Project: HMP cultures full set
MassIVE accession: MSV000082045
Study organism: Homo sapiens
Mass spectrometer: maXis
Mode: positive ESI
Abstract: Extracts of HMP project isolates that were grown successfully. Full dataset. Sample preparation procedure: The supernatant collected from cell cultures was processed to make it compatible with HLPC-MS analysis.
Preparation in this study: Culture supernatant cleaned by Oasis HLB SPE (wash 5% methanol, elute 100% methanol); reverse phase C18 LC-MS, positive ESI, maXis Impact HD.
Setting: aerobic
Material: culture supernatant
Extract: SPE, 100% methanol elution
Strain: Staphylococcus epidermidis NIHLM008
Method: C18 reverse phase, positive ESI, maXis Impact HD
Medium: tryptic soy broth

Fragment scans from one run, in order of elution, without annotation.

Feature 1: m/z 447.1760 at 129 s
447.1755	100
316.1484	67
342.1456	55
86.0797	48
183.1251	37
229.0715	37
104.0349	35
201.0793	26
211.1155	23
219.1080	12

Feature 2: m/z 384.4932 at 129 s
110.0528	100
363.1353	60
229.1268	45
266.0940	37
286.1421	36
155.0696	36
315.1172	33
101.0534	26
84.0272	26
217.0904	22

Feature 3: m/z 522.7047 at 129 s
86.0787	100
332.1105	92
215.1141	83
129.0814	45
148.0385	42
84.0619	35
240.1026	25
406.1686	24
356.1447	23
472.1842	20

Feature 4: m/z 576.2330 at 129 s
314.1352	100
576.2273	68
245.0984	48
428.1660	47
217.1008	44
331.1235	39
110.0517	39
419.6730	29
213.0967	28
229.1268	26

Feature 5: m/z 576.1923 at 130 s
314.1111	100
576.1885	69
110.0445	36
428.1332	35
331.0988	30
217.0789	30
266.0729	30
245.0800	29
120.0533	28
155.0598	25

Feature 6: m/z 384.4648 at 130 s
110.0444	100
363.1094	82
155.0603	44
266.0736	40
84.0204	39
315.0943	36
217.0752	35
86.0729	30
259.0852	26
101.0457	24

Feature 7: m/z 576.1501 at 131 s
314.0884	100
576.1481	55
217.0614	34
266.0538	31
110.0364	30
428.1027	24
331.0744	23
155.0475	22
245.0620	21
120.0443	19

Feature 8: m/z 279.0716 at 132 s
116.0175	100
129.0443	72
84.0387	42
230.0530	30
86.0546	27
117.0205	11
84.0035	8
185.0849	6
208.0734	6
210.0699	6

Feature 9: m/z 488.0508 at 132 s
488.0511	100
245.0267	97
244.0278	95
341.0424	75
217.0426	61
120.0262	60
147.0114	33
406.0676	23
486.0903	20
216.0324	20

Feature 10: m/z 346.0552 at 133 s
86.0538	100
187.0282	70
229.0229	44
233.0154	35
201.0372	25
215.0134	19
142.0240	15
84.0395	14
127.0307	11
130.0273	8

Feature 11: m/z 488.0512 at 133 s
245.0261	100
488.0508	93
244.0278	89
341.0410	89
217.0419	58
120.0263	41
486.0915	22
86.0537	19
406.0675	19
147.0129	17

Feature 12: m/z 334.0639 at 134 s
263.0497	100
169.0369	29
86.0599	29
334.0635	26
141.0506	25
219.0569	21
215.0648	16
264.0515	15
187.0785	13
120.0341	7

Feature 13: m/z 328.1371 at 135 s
229.0931	100
328.1370	31
215.0803	26
116.0350	16
197.0739	14
230.0957	14
86.0667	12
185.1138	11
169.0857	10
213.1011	6

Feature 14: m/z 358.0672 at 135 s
86.0662	100
132.0630	59
84.0140	22
247.0619	20
84.0513	16
199.0168	14
243.0677	13
227.0077	13
181.0090	11
129.0634	10

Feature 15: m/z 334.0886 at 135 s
219.0751	100
86.0666	93
215.0816	73
187.0924	68
263.0686	19
220.0787	14
142.0809	10
118.0497	10
216.0841	10
332.1307	8

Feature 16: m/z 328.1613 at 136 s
229.1100	100
328.1615	24
197.0891	14
230.1129	12
169.0984	9
86.0726	5
215.0964	4
116.0437	3
185.1281	3
213.1177	2

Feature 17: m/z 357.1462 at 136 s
86.0730	100
148.0284	64
129.0725	63
84.0211	56
226.0747	50
84.0571	42
130.0201	25
102.0285	22
339.1404	21
115.0590	19

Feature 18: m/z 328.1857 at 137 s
229.1271	100
328.1859	25
197.1039	14
230.1298	12
169.1112	9

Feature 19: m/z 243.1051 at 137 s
84.0271	100
86.0794	87
132.0817	85
197.1038	76
243.1050	43
198.1050	8
225.0972	8
133.0860	7
141.0448	6
85.0281	4

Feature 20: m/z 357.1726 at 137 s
129.0821	100
86.0790	89
84.0270	61
148.0391	58
226.0926	55
84.0628	35
339.1650	32
102.0370	28
130.0310	24
115.0669	23

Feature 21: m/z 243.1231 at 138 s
197.1183	100
132.0915	97
86.0859	78
84.0335	70
243.1240	40
198.1219	11
225.1149	10
133.0953	9
87.0890	6
113.0622	4

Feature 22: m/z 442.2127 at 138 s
203.0973	100
84.0357	89
86.0879	81
110.0638	70
116.0637	62
102.0472	50
245.0723	48
129.0959	42
217.0773	37
101.0620	35

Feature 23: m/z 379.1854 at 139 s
157.0911	100
86.0878	49
227.0982	44
120.0582	42
185.0857	30
327.1587	29
110.0648	22
87.0463	19
268.1625	17
127.0784	16

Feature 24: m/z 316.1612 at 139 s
272.1303	100
229.1500	30
200.1460	28
104.0455	18
112.0793	17
188.0892	17
213.0814	16
183.1201	16
273.1331	11
227.1091	10

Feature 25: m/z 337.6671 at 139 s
244.1193	100
143.1086	79
147.0671	20
130.0406	20
171.1035	18
233.1188	17
245.1228	14
261.1128	14
227.0928	12
136.0659	12

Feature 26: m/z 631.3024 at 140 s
631.3032	100
244.1194	65
129.0924	19
147.0674	19
245.1217	8
227.0995	8
391.1824	8
120.0706	8
240.1256	7
229.1454	7

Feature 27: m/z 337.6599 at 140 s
244.1134	100
143.1051	71
147.0639	26
130.0369	24
233.1139	20
261.1064	17
245.1159	16
136.0626	15
171.1002	14
227.0875	13

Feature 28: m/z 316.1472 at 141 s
272.1183	100
229.1375	38
129.0894	36
86.0854	34
84.0318	28
130.0380	25
200.1353	24
188.0784	23
84.0677	21
120.0696	17

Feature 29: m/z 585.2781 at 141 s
344.1543	100
585.2783	57
345.1570	17
242.1288	16
86.0821	13
199.0889	10
227.0825	10
486.2167	9
226.0989	9
131.1024	7

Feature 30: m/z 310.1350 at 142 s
244.1395	100
104.0358	85
217.1097	18
84.0649	17
147.0940	16
245.1364	15
120.0633	14
245.1058	12
129.0838	11
130.0686	9

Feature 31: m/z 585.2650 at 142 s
344.1461	100
585.2644	26
345.1489	16
242.1237	15
86.0801	13
227.0780	12
199.0849	12
131.0992	8
229.0943	7
486.2076	5

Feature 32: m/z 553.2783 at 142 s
244.1029	100
553.2786	78
245.0889	20
147.0571	18
211.1204	14
183.1275	12
343.1631	7
130.0314	7
310.1810	5
86.0806	4

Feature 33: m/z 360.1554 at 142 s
229.1302	100
217.1095	41
360.1589	36
245.1019	33
116.0537	22
104.0359	19
120.0633	15
263.1108	14
230.1330	13
229.0757	12

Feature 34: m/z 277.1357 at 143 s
211.1152	100
86.0781	99
244.0974	67
130.0284	60
84.0262	49
183.1227	35
227.0733	34
169.1094	29
147.0545	24
197.1018	24

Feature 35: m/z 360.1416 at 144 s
229.1192	100
360.1411	39
217.1000	25
245.0907	19
104.0310	19
201.0738	12
229.0664	11
116.0471	11
120.0579	10
230.1229	9

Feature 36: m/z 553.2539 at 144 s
244.0923	100
553.2546	83
245.0760	61
147.0504	24
136.0508	19
211.1109	17
183.1194	13
120.0566	10
130.0264	9
86.0760	9

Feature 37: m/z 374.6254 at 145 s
244.1228	100
167.0496	72
233.0544	39
185.0581	36
217.0950	19
147.0835	14
84.0227	13
102.0315	12
129.0756	10
215.0465	10

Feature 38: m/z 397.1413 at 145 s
229.1140	100
351.1427	54
266.0671	51
183.1151	22
352.1472	9
230.1166	9
267.0714	7
86.0749	6
238.0759	5
143.0895	5

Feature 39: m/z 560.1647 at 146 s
245.0649	100
560.1651	86
169.0617	26
141.0711	24
392.1068	23
120.0524	18
316.1052	17
246.0685	12
217.0887	8
244.0817	7

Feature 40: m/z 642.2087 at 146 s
472.1398	100
226.0678	30
473.1433	22
642.2079	16
198.0789	12
355.0856	11
115.0555	10
525.1560	8
357.0997	7
640.2284	6

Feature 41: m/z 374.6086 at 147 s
244.1112	100
167.0417	79
233.0438	47
185.0496	35
147.0784	22
217.0857	17
84.0194	14
86.0703	14
130.0540	14
84.0560	14

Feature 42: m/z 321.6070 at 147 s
143.0836	100
86.0707	75
226.0665	35
118.0547	31
115.0554	30
102.0259	26
198.0797	21
84.0184	20
171.0735	17
98.0325	12

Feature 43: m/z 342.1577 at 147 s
229.0990	100
342.1577	23
86.0688	12
211.0923	11
230.1018	10
183.1023	9

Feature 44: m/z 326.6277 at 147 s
244.0703	100
185.1184	41
86.0686	35
147.0372	23
169.0907	21
213.1074	18
227.0475	15
197.0793	14
130.0138	13
310.1392	13

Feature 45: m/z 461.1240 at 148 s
229.0940	100
205.0452	12
157.0528	11
230.0964	9
233.0332	4
110.0361	3
251.0839	3
86.0667	2

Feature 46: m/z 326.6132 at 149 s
244.0593	100
86.0650	47
185.1099	46
197.0704	26
213.1000	22
169.0830	21
147.0312	20
130.0083	18
245.0505	14
227.0342	14

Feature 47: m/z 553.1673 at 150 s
553.1674	100
229.0835	35
325.0876	19
440.1172	16
212.0367	12
309.0508	10
343.0934	8
211.0780	7
183.0910	7
167.0277	6

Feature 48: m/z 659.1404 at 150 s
245.0379	100
489.0861	57
217.0656	23
659.1401	22
415.1078	14
490.0906	14
246.0412	11
268.0832	9
387.1219	8
171.0577	7

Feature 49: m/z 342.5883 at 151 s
243.0530	100
86.0610	100
213.0153	55
230.0368	53
215.0677	34
197.0625	29
133.0126	27
185.1013	27
229.0792	22
118.0424	21

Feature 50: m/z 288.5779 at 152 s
110.0269	100
116.0246	69
251.0614	46
223.0753	36
86.0590	28
178.0686	24
117.0269	7
120.0351	7
111.0283	7
252.0653	6

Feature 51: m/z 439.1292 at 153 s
326.0866	100
229.0680	59
211.0639	52
183.0787	34
439.1291	33
86.0573	20
327.0878	13
126.0031	7
98.0173	7
230.0694	5

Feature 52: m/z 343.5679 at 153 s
229.0626	100
214.0432	50
142.0378	36
169.0386	30
112.0371	23
186.0587	20
127.0315	20
197.0244	16
155.0169	15
156.0304	14

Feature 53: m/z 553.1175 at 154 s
326.0790	100
229.0628	35
327.0820	16
200.0579	13
228.0428	7
155.0529	6
86.0552	5
325.0592	4
230.0662	4
141.0428	3

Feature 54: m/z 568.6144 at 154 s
230.0216	100
226.0275	19
86.0550	11
231.0216	10
213.0020	9
129.0477	8
198.0451	7
339.0708	6
186.0470	6
84.0404	6

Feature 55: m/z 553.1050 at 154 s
326.0718	100
229.0575	18
327.0742	16
200.0538	9
228.0379	6
325.0516	5
86.0531	3
155.0486	2
328.0781	2
141.0398	2

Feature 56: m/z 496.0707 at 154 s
351.0570	100
266.0016	33
379.0406	25
183.0700	21
352.0593	18
215.0468	11
328.0848	9
267.0046	5
496.0723	5
86.0526	5

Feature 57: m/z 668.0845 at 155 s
440.0676	100
229.0581	76
212.0128	38
441.0686	32
201.0360	15
668.0822	15
309.0151	11
167.0092	10
326.0681	8
184.0283	8

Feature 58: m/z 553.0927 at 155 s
326.0642	100
229.0524	31
327.0669	16
200.0485	13
86.0516	6
228.0328	5
155.0462	5
325.0442	4
230.0547	4
183.0298	3

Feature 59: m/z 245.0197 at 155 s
245.0198	100
120.0232	54
154.0014	30
98.0105	14
217.0354	6
121.0253	5
152.9966	4
172.0328	3
155.0047	3
137.0044	2

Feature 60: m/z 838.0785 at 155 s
838.0781	100
337.0758	29
155.0094	25
183.0662	19
230.0115	18
594.0637	16
252.0230	13
217.0364	10
365.0585	9
245.0184	7

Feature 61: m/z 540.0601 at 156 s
215.0377	100
200.0450	70
86.0498	28
228.0278	22
183.0616	19
155.0423	16
141.0331	13
211.0441	11
316.0411	10
216.0408	9

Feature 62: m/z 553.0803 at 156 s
326.0572	100
229.0471	34
360.0258	17
200.0449	16
327.0605	15
263.0170	14
437.5353	6
228.0276	6
155.0432	6
86.0497	5

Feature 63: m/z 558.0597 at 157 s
360.0177	100
263.0108	26
361.0203	20
264.0139	4
171.0629	4
199.0453	3
125.9889	2
362.0214	2
296.0529	2

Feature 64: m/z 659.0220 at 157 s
659.0219	100
344.0150	47
169.0117	20
141.0294	20
199.0088	18
226.9909	13
120.0178	13
491.0141	10
229.0051	10
345.0179	8

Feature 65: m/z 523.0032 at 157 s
523.0031	100
260.9953	62
136.0052	59
120.0170	49
407.9944	48
263.0106	36
360.0171	34
116.0091	29
233.0142	26
245.0086	25

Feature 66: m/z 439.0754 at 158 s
211.0378	100
439.0757	85
183.0564	53
324.0689	53
86.0470	51
229.0401	51
326.0462	47
116.0078	28
213.0523	26
212.0403	12

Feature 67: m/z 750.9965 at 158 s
750.9965	100
488.9935	22
136.0044	22
169.0463	21
263.0086	19
260.9939	16
233.0123	15
197.0291	14
326.0099	8
181.0033	6

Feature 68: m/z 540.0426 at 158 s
215.0313	100
200.0379	53
86.0472	23
228.0214	19
183.0559	15
427.0430	14
155.0373	13
211.0379	13
216.0330	11
316.0311	9

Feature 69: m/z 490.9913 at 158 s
375.9832	100
490.9901	99
120.0164	86
263.0079	55
228.9866	39
103.9950	37
360.0139	37
229.0390	31
217.0247	28
245.0076	26

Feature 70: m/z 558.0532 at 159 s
360.0141	100
263.0076	23
361.0168	21
199.0433	4
171.0613	3
264.0102	3
327.0493	3
296.0509	2
362.0173	2

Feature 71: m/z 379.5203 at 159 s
118.0225	100
217.0245	99
143.0428	65
245.0063	61
344.0103	57
171.0247	57
226.9887	52
101.9980	50
120.0159	49
268.0317	48

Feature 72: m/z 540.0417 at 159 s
215.0305	100
200.0378	39
86.0463	24
183.0553	17
216.0330	16
427.0438	14
228.0206	12
155.0375	12
201.0231	9
211.0371	9

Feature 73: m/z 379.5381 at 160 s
118.0275	100
217.0338	98
245.0170	91
344.0283	85
143.0494	73
268.0448	62
226.9982	58
171.0325	56
102.0033	53
120.0217	47

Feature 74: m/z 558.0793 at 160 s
360.0308	100
263.0205	26
361.0332	18
171.0704	5
264.0227	4
199.0523	4
229.0506	4
362.0386	3
327.0645	2
296.0623	2

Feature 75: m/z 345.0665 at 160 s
110.0159	100
251.0354	64
223.0537	55
229.0501	51
178.0510	37
116.0130	25
86.0502	23
252.0380	9
183.0638	7
137.9991	7

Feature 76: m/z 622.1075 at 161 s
360.0663	100
245.0417	52
217.0559	44
136.0236	30
263.0461	21
361.0688	21
120.0338	13
235.0613	12
116.0242	12
507.0831	11

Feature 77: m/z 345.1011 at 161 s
110.0274	100
229.0728	72
223.0750	44
251.0624	44
178.0697	38
86.0597	25
116.0243	25
244.0423	7
221.0249	7
183.0830	7

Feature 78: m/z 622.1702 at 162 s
360.1026	100
245.0672	49
217.0775	45
136.0372	38
361.1053	24
263.0734	24
229.0966	20
116.0369	19
235.0845	18
120.0453	17

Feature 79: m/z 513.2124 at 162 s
245.0762	100
171.1208	31
120.0574	28
217.0997	18
342.1301	13
246.0797	13
199.1122	12
455.1988	12
195.0814	8
84.0241	8

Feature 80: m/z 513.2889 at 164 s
245.1126	100
171.1460	28
199.1423	15
455.2668	13
246.1164	11
120.0753	11
217.1324	10
342.1797	8
86.0895	6
84.0368	5

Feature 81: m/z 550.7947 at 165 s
230.1125	100
326.2071	28
136.0703	27
155.0771	26
229.1546	24
337.2244	22
217.1319	21
231.1131	20
245.1231	19
365.2209	19

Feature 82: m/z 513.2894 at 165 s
245.1131	100
120.0756	47
171.1467	43
229.1533	43
217.1321	35
86.0900	22
227.1000	21
84.0358	18
246.1155	17
126.0518	17

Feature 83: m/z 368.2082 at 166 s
116.0648	100
136.0719	51
120.0754	37
213.1558	30
86.0892	19
185.1606	13
229.1519	13
358.2130	12
245.1319	10
84.0371	9

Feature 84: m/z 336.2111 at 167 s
120.0757	100
86.0895	47
171.1464	30
132.0968	30
183.1290	20
199.1428	16
98.0540	13
296.1967	12
195.1103	12
217.1311	9

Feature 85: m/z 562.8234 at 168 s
344.1826	100
171.1465	73
217.1321	58
118.0804	54
227.1019	53
120.0756	51
199.1065	48
199.1423	47
342.1824	42
245.1265	40

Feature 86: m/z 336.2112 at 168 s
120.0756	100
86.0892	47
132.0982	35
171.1464	28
183.1283	21
199.1420	17
126.0505	14
195.1107	12
98.0539	12
296.1957	11

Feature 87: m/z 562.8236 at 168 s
344.1820	100
229.1532	96
171.1458	47
227.1014	44
199.1419	38
199.1065	32
118.0812	32
120.0753	31
455.2681	24
342.1833	20

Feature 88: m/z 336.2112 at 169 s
120.0760	100
86.0897	64
132.0973	58
171.1464	41
199.1415	28
183.1277	27
296.1974	19
98.0541	15
314.1877	11
121.0794	11

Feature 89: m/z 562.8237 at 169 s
229.1519	100
344.1842	53
171.1474	31
227.1028	30
230.1146	29
120.0769	28
86.0886	28
199.1410	26
405.2155	21
342.1853	20

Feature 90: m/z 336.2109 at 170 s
120.0758	100
86.0895	63
132.0965	34
183.1294	32
171.1442	26
296.1981	22
195.1106	17
217.1308	14
199.1426	10
245.1285	9

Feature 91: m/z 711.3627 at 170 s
428.2157	100
429.2169	35
181.0957	33
331.1594	30
86.0892	29
673.3400	27
226.1168	25
599.3291	23
183.1453	23
229.1531	22

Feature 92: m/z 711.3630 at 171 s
428.2171	100
331.1620	50
86.0901	48
429.2188	35
183.1488	31
181.0953	31
226.1203	30
120.0742	27
698.3893	27
278.1518	26

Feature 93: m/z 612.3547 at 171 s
174.0636	100
287.1511	56
229.1527	25
259.1550	24
344.1809	20
86.0890	19
217.1324	18
288.1576	17
583.3314	16
199.1430	16

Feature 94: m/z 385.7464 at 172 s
120.0758	100
199.1428	65
86.0900	61
132.0970	55
171.1460	54
342.1836	40
184.1363	30
197.1271	21
195.1139	17
198.1342	17

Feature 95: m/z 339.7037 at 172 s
212.1169	100
116.0668	76
86.0895	32
213.1194	31
185.1066	27
325.2005	25
195.0902	22
183.0903	19
223.0863	15
168.0770	8

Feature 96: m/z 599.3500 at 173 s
473.2779	100
169.1312	31
230.1125	29
474.2805	25
197.1281	24
119.0770	16
296.1984	16
217.1319	15
120.0744	15
279.1696	14

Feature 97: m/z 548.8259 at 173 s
473.2784	100
197.1285	50
169.1303	47
361.2177	44
140.0675	31
230.1122	28
474.2824	28
376.2244	27
86.0902	24
120.0760	24

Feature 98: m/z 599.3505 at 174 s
473.2766	100
474.2794	32
230.1125	30
169.1289	27
197.1275	25
360.1919	22
411.7364	17
86.0889	16
395.2645	15
298.1799	14

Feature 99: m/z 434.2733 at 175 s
395.2676	100
197.1254	87
169.1305	79
296.1958	55
86.0893	42
132.0964	35
342.1813	22
247.1653	22
396.2707	21
294.1808	19

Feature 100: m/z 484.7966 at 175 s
297.1856	100
188.1420	63
86.0888	61
215.1355	58
132.0771	55
298.1775	45
374.2062	45
120.0760	40
132.0984	37
199.1081	30

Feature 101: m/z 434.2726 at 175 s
395.2665	100
197.1269	70
296.1949	57
169.1311	57
86.0886	48
132.0964	40
120.0760	28
396.2718	23
295.1908	18
342.1828	18

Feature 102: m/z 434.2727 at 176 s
395.2673	100
197.1255	98
169.1317	72
86.0889	60
132.0970	46
247.1631	30
296.1958	29
120.0787	20
294.1753	17
393.2459	17

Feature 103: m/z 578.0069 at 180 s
200.1362	100
473.2731	56
86.0893	38
120.0750	30
228.1318	29
155.1147	22
132.0990	20
183.1446	18
474.2768	16
376.2240	16

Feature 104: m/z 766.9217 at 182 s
344.1818	100
508.2789	57
409.2142	48
583.3194	48
217.1324	45
120.0747	43
455.2628	43
342.1844	41
607.3413	41
480.2807	38

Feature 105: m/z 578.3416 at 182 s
200.1374	100
473.2741	70
228.1335	53
86.0896	45
120.0767	26
217.1303	24
197.1305	21
296.1935	21
516.8117	20
474.2731	20

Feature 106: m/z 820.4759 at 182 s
820.4774	100
473.2782	50
474.2817	22
183.1477	21
763.9417	19
764.4299	17
279.1699	17
195.1084	16
308.1930	14
475.2740	14

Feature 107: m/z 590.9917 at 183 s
200.1365	100
514.9460	42
515.6130	32
183.1105	32
326.2088	31
228.1317	25
515.2812	24
86.0877	20
201.1392	18
327.2055	14

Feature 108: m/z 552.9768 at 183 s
514.9484	100
515.6107	94
515.2829	69
86.0898	55
183.1445	45
133.0809	38
120.0756	34
229.1488	24
126.0504	22
430.2307	19

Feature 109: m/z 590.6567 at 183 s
200.1379	100
514.9372	57
515.6147	43
228.1448	41
515.2856	39
155.1145	33
500.2556	29
215.1341	27
183.1089	26
229.1493	26

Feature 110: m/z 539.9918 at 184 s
86.0889	100
473.2732	90
116.0663	81
120.0742	55
169.1320	52
195.1101	46
229.1521	46
409.2081	43
233.1345	40
120.0490	38

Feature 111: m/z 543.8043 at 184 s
169.1297	100
197.1257	97
116.0641	86
473.2697	75
120.0751	53
296.1949	51
409.2114	47
132.0949	45
474.2796	45
508.2758	32

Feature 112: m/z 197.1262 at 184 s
197.1265	100
141.1315	15
127.0803	9
180.0934	8
102.9407	7
98.0545	6
99.0535	6
152.0650	5
124.1032	5
126.0707	5

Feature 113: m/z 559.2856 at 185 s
559.2848	100
502.7379	15
503.2435	11
120.0759	5
86.0883	4
229.1508	4
537.2646	4
287.1412	4
453.2368	4
360.1911	3

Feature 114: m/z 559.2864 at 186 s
559.2861	100
502.7447	12
503.2448	5
453.2399	5
537.2685	5
453.7345	4
86.0887	4
360.1938	4
361.1994	4
473.2906	3

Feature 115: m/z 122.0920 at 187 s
105.0621	100
122.0936	39
79.0452	20
106.0668	19
103.0471	12
88.0150	9
104.0534	6
108.9770	6
77.0312	5

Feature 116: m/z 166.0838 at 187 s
120.0759	100
166.0856	40
84.9509	36
139.1198	15
149.0578	11
154.0569	10
119.0660	8
155.0114	8
79.0456	7
123.0872	7

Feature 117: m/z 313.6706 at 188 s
178.0603	100
273.1325	72
116.0651	52
160.0473	30
86.0919	26
301.1233	26
206.0532	23
274.1335	13
205.0703	12
207.0527	11

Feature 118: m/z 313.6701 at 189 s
178.0588	100
116.0651	100
206.0552	79
273.1299	76
301.1262	56
86.0894	42
160.0515	31
109.0931	20
302.1281	19
93.0648	15
